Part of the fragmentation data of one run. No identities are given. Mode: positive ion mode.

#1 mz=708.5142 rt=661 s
LARGE [> 10 %]: [439.1976; 495.2625; 496.2668; 551.3265; 552.3303; 607.3904; 608.3943; 663.4556; 664.4588]
SMALL [≤ 10 %]: [497.2701; 553.3348; 609.3975; 665.4639; 708.5141]

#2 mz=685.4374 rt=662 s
LARGE [> 10 %]: [685.4375]

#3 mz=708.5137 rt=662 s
LARGE [> 10 %]: [439.1980; 495.2620; 496.2657; 551.3268; 552.3303; 607.3906; 608.3942; 663.4545; 664.4569]
SMALL [≤ 10 %]: [497.2688; 553.3324; 609.3990; 665.4608]

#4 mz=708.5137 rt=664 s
LARGE [> 10 %]: [439.1981; 495.2622; 496.2666; 551.3267; 552.3319; 553.3322; 607.3916; 608.3948; 609.3981; 663.4554; 664.4586]
SMALL [≤ 10 %]: [440.1996; 665.4637; 708.5133]

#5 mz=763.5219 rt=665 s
LARGE [> 10 %]: [101.0390; 226.9329; 761.6047]
SMALL [≤ 10 %]: [102.0966; 158.9400; 385.1825; 559.5209; 704.5784; 760.5898]

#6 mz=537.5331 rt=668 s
LARGE [> 10 %]: [281.2820; 282.2653; 283.2681; 299.2930]
SMALL [≤ 10 %]: [300.2988]

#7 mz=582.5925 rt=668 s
LARGE [> 10 %]: [281.2808; 282.2648; 283.2688; 299.2924; 537.5336]
SMALL [≤ 10 %]: [300.2976; 538.5361]

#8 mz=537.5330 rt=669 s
LARGE [> 10 %]: [281.2809; 282.2649; 283.2686; 299.2923]
SMALL [≤ 10 %]: [300.2947]

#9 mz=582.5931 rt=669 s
LARGE [> 10 %]: [281.2801; 282.2652; 283.2675; 299.2932; 537.5306]
SMALL [≤ 10 %]: [300.2968; 538.5388]

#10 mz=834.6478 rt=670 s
LARGE [> 10 %]: [834.6486]
SMALL [≤ 10 %]: [226.9330; 496.3156; 559.5081; 560.5223; 831.6312]

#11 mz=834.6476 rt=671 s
LARGE [> 10 %]: [834.6478]

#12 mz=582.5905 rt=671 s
LARGE [> 10 %]: [281.2791; 282.2643; 283.2681; 299.2924; 300.2980; 537.5320]
SMALL [≤ 10 %]: [538.5308; 579.3551]

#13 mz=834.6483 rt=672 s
LARGE [> 10 %]: [834.6497]
SMALL [≤ 10 %]: [226.9347; 831.6197]

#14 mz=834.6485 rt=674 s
LARGE [> 10 %]: [834.6485]
SMALL [≤ 10 %]: [158.9390; 226.9341; 559.5148; 654.5804; 699.5658; 706.6252; 831.6312; 831.6735; 832.5373; 832.6520]

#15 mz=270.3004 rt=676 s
LARGE [> 10 %]: [186.1998; 226.2339; 270.2997]
SMALL [≤ 10 %]: [102.0950; 114.0945; 125.0316; 132.9572; 184.1842; 187.2014; 230.1248; 254.2306; 268.2498]

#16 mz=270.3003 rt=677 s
LARGE [> 10 %]: [186.1992; 226.2341; 270.3011]
SMALL [≤ 10 %]: [83.0496; 88.0449; 184.1826; 187.2038; 227.2370; 254.2274]

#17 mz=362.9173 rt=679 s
LARGE [> 10 %]: [90.9422; 158.9387; 226.9337; 360.2134; 360.2334; 361.1408; 361.2310]
SMALL [≤ 10 %]: [105.0373; 157.9904; 160.9943; 161.0725; 341.1972]

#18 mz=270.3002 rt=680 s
LARGE [> 10 %]: [186.1991; 226.2334; 270.3005]
SMALL [≤ 10 %]: [85.0660; 97.0676; 102.0943; 112.0821; 132.9570; 142.1303; 184.1870; 187.2044; 227.2404]

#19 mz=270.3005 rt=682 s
LARGE [> 10 %]: [186.2002; 226.2331; 270.3006]
SMALL [≤ 10 %]: [83.0497; 97.0667; 102.0934; 184.1849; 187.2061; 203.0526; 205.0240; 230.1167; 254.2326; 268.2415]

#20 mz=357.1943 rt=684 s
LARGE [> 10 %]: [355.1788; 355.2772; 357.1927]

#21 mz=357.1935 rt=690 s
LARGE [> 10 %]: [90.9421; 355.1782; 355.2214; 355.2699; 357.1950]
SMALL [≤ 10 %]: [141.0598; 203.0127; 233.0941]

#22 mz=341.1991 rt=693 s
LARGE [> 10 %]: [341.1995]
SMALL [≤ 10 %]: [90.9439; 109.0663; 148.0121; 204.0451]

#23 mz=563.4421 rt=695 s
LARGE [> 10 %]: [158.9403; 226.9344; 560.5155; 561.5195; 563.4415]
SMALL [≤ 10 %]: [90.9434; 119.0560; 145.0744; 173.1067; 264.2489; 282.2630; 307.1869; 310.2977; 561.3774]

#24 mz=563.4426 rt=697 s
LARGE [> 10 %]: [158.9385; 226.9331; 560.5201; 561.5187; 563.4422]
SMALL [≤ 10 %]: [90.9414; 107.0524; 121.0744; 298.3303; 307.1902; 310.3010; 560.3807; 561.1258; 561.3511]

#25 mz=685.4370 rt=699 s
LARGE [> 10 %]: [293.1219; 614.5469; 615.5527; 683.6331; 685.4374]
SMALL [≤ 10 %]: [277.0891; 343.2170; 369.1592; 369.1872; 369.2115; 616.5530; 682.5978; 683.4549; 683.5888]

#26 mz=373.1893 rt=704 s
LARGE [> 10 %]: [371.1817; 371.2063; 373.1911]
SMALL [≤ 10 %]: [255.1937; 370.1895]

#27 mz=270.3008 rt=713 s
LARGE [> 10 %]: [186.1994; 270.3002]
SMALL [≤ 10 %]: [83.0485; 97.0695; 102.0961; 140.1167; 142.1325; 151.1022; 184.1801; 187.1974; 226.2327; 227.2364; 254.2350; 268.2487]

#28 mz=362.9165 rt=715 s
LARGE [> 10 %]: [90.9421; 158.9385; 226.9330; 360.2300; 361.1369; 361.1895; 361.2278]
SMALL [≤ 10 %]: [123.0841; 159.0919; 166.0723; 295.0980; 319.1431]

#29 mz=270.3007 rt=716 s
LARGE [> 10 %]: [186.1990; 226.2334; 270.3005]
SMALL [≤ 10 %]: [69.0297; 86.0622; 100.0775; 102.0956; 184.1839; 187.2043; 203.0484; 204.0421; 227.2391; 230.1211; 268.2450]

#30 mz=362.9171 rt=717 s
LARGE [> 10 %]: [90.9421; 158.9389; 160.9939; 226.9315; 360.2325; 361.1393; 361.1893; 361.2305]
SMALL [≤ 10 %]: [96.9965; 109.0321; 319.1084; 323.1787; 360.1925; 361.2801]

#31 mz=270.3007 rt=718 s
LARGE [> 10 %]: [186.1994; 226.2347; 270.3005]
SMALL [≤ 10 %]: [100.0787; 102.0954; 163.1232; 184.1800; 187.2040; 214.1615; 268.2462]

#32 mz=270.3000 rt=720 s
LARGE [> 10 %]: [186.1998; 226.2321; 270.2999]
SMALL [≤ 10 %]: [97.0679; 102.0954; 123.0124; 156.1507; 184.1845; 187.2023; 230.1220; 268.2461]

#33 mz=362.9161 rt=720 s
LARGE [> 10 %]: [90.9419; 158.9393; 226.9319; 360.2309; 361.1402; 361.1880; 361.2281]
SMALL [≤ 10 %]: [150.1069; 295.0974; 317.2007; 323.1853]

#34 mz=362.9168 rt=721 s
LARGE [> 10 %]: [90.9425; 158.9393; 226.9321; 360.2296; 361.1419; 361.1902; 361.2256]
SMALL [≤ 10 %]: [227.0053; 307.1401; 360.1758]

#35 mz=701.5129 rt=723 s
LARGE [> 10 %]: [226.9331; 293.1228; 294.1270; 701.5151]
SMALL [≤ 10 %]: [158.9398]

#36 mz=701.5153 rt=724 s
LARGE [> 10 %]: [226.9320; 293.1232; 294.1268; 701.5149]
SMALL [≤ 10 %]: [158.9394]

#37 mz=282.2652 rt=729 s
LARGE [> 10 %]: [240.2510; 241.2537; 282.2671]
SMALL [≤ 10 %]: [69.0318; 83.0471; 90.9435; 97.0664; 109.0688; 111.0850; 114.0938; 220.8519; 221.2076; 228.8734; 238.2354]

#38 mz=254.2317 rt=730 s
LARGE [> 10 %]: [212.2168; 213.2213]
SMALL [≤ 10 %]: [69.0301; 97.0664; 109.0681; 123.0886; 161.0778; 177.1427; 190.0285; 214.2177]

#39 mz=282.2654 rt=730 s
LARGE [> 10 %]: [111.0860; 238.2371; 240.2509; 241.2568; 282.2634]
SMALL [≤ 10 %]: [83.0500; 85.0664; 86.0616; 98.0636; 123.0890; 142.1314; 187.0714; 240.2142; 280.2478]

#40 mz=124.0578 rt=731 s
LARGE [> 10 %]: [83.0251; 107.0286; 124.0587]
SMALL [≤ 10 %]: [79.0172; 84.0207; 105.0389]

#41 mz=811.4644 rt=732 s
LARGE [> 10 %]: [583.2512; 811.4644]
SMALL [≤ 10 %]: [90.9415; 158.9391; 200.9317; 226.9324; 336.9150; 404.9037; 472.8951; 555.2186; 584.2599; 585.2599; 809.4454; 809.5427]

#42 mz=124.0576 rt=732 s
LARGE [> 10 %]: [83.0252; 124.0577]
SMALL [≤ 10 %]: [64.8897; 79.0184; 91.0055; 107.0292; 108.0371; 109.0435; 122.0624]

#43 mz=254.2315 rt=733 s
LARGE [> 10 %]: [83.0500; 212.2181; 213.2209; 254.2326]
SMALL [≤ 10 %]: [69.0329; 97.0698; 100.0788; 109.0710; 114.0963; 123.0884; 156.1482; 172.0610; 210.2018; 213.0986]

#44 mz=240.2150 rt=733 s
LARGE [> 10 %]: [83.0504; 114.0981; 128.1152; 198.2012; 199.2041]
SMALL [≤ 10 %]: [69.0322; 97.0678; 123.0886; 142.1344; 196.1848; 240.2146]

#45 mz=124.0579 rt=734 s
LARGE [> 10 %]: [83.0251; 124.0577]
SMALL [≤ 10 %]: [65.9961; 85.0406; 107.0277; 122.0676]

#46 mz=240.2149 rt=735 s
LARGE [> 10 %]: [198.2013; 199.2059; 240.2164]
SMALL [≤ 10 %]: [69.0325; 83.0488; 100.0785; 123.0876; 128.1158; 196.1860]

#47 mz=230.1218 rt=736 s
LARGE [> 10 %]: [107.0284; 116.9215; 118.9376; 124.0577; 128.9334; 148.0609; 149.0569; 172.0643; 189.0905; 230.1217]
SMALL [≤ 10 %]: [117.9280; 120.9350; 125.0630; 150.9289]

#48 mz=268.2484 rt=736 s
LARGE [> 10 %]: [69.0315; 116.9420; 186.1988; 226.2337; 227.2384; 268.2462]
SMALL [≤ 10 %]: [95.0521; 102.0971; 109.0693; 146.0441; 156.8659; 170.0854; 170.1656; 197.1105]

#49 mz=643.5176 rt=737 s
LARGE [> 10 %]: [262.2391; 263.2409; 264.2534; 280.2493; 500.4799; 501.4847; 502.4920; 503.4986; 518.4894; 519.4966; 520.5051; 521.5070]
SMALL [≤ 10 %]: [265.2560; 522.5099]

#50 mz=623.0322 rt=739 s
LARGE [> 10 %]: [393.9641; 413.9700; 415.9663; 455.9811; 475.9904; 477.9854; 540.0034; 541.0048; 558.0154; 623.0322]
SMALL [≤ 10 %]: [289.9277; 331.9424; 351.9519; 457.9785]

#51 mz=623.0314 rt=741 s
LARGE [> 10 %]: [393.9620; 413.9701; 455.9816; 475.9887; 477.9845; 540.0040; 558.0146; 623.0312]
SMALL [≤ 10 %]: [289.9300; 331.9426; 351.9492; 353.9481; 415.9655; 541.0084]

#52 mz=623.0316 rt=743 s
LARGE [> 10 %]: [393.9629; 455.9807; 475.9908; 477.9838; 540.0040; 558.0149; 623.0324]
SMALL [≤ 10 %]: [331.9410; 351.9493; 353.9446; 413.9693; 415.9651; 457.9774; 541.0073]

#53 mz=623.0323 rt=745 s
LARGE [> 10 %]: [393.9628; 413.9700; 455.9812; 475.9898; 477.9845; 540.0043; 558.0160; 623.0323]
SMALL [≤ 10 %]: [289.9287; 331.9420; 351.9496; 415.9665; 457.9816; 541.0052]

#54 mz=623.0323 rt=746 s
LARGE [> 10 %]: [393.9624; 415.9666; 455.9826; 475.9886; 477.9854; 540.0039; 558.0163; 623.0325]
SMALL [≤ 10 %]: [289.9300; 331.9431; 351.9503; 413.9685; 457.9765; 541.0076]

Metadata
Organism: Sarcophyton trocheliophorum
Mass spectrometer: maXis
Study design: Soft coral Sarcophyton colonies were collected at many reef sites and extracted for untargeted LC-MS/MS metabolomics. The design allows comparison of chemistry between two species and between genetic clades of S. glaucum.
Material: soft coral tissue, dried
Latitude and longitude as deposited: 7.31 N, 134.52 E
Extract: dichloromethane-methanol (1:1)
Method: C18 reverse phase, ESI positive, maXis
Dataset: Sarcophyton coral samples from Palau
Accession: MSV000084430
